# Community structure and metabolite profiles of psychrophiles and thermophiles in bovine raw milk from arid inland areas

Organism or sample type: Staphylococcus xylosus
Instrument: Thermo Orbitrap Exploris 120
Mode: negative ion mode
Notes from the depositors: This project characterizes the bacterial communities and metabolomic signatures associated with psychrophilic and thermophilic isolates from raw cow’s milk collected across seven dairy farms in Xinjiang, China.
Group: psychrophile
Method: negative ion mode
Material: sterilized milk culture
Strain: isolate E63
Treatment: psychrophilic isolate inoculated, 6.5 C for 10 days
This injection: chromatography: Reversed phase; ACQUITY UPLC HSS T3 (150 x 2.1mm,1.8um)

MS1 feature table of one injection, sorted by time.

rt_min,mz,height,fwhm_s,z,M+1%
6.75,533.3161,8.7e4,3,-,-
6.75,954.7045,8.5e4,3,-,-
6.75,423.2182,8.5e4,2,-,-
6.76,650.4680,1.9e5,3,-,-
6.76,715.5134,1.6e5,9,-,-
6.76,172.9582,1.2e5,8,-,-
6.76,849.5987,1.1e5,10,-,-
6.76,284.2682,9.6e4,5,-,-
6.76,609.3939,9.5e4,3,-,-
6.76,621.2738,9.5e4,3,-,-
6.76,439.4166,9.4e4,5,-,-
6.76,788.4028,9.3e4,1,-,-
6.76,591.4646,1.6e5,4,-,-
6.76,714.6242,9.7e4,3,-,-
6.76,282.2525,9.6e4,1,-,-
6.76,707.1505,9.5e4,27,-,-
6.76,795.5965,9.4e4,3,-,-
6.77,854.5933,1.8e5,13,-,-
6.77,724.4868,1.7e5,3,-,-
6.77,842.5929,1.4e5,10,-,-
6.77,256.2369,1.2e5,5,-,-
6.77,112.9859,1.2e5,10,-,-
6.77,861.6415,8.6e4,3,-,-
6.77,657.1220,1.1e5,12,-,-
6.77,734.5079,1.1e5,6,-,-
6.78,585.3028,1.5e5,4,-,-
6.78,294.1798,1.2e5,8,-,-
6.78,828.5770,1.3e5,9,-,-
6.79,517.2622,1.8e5,16,-,-
6.79,439.2162,1.7e5,2,-,-
6.79,833.6648,1.6e5,8,-,-
6.79,699.5990,1.3e5,9,-,-
6.79,856.6079,1.4e5,10,-,-
6.79,544.2813,1.3e5,3,-,-
6.79,719.3559,8.6e4,3,-,-
6.80,614.4482,1.6e5,4,-,-
6.80,860.6920,1.5e5,11,1,82
6.80,769.5744,1.2e5,4,-,-
6.80,726.5469,1.6e5,13,-,-
6.80,368.9772,1.2e5,10,-,-
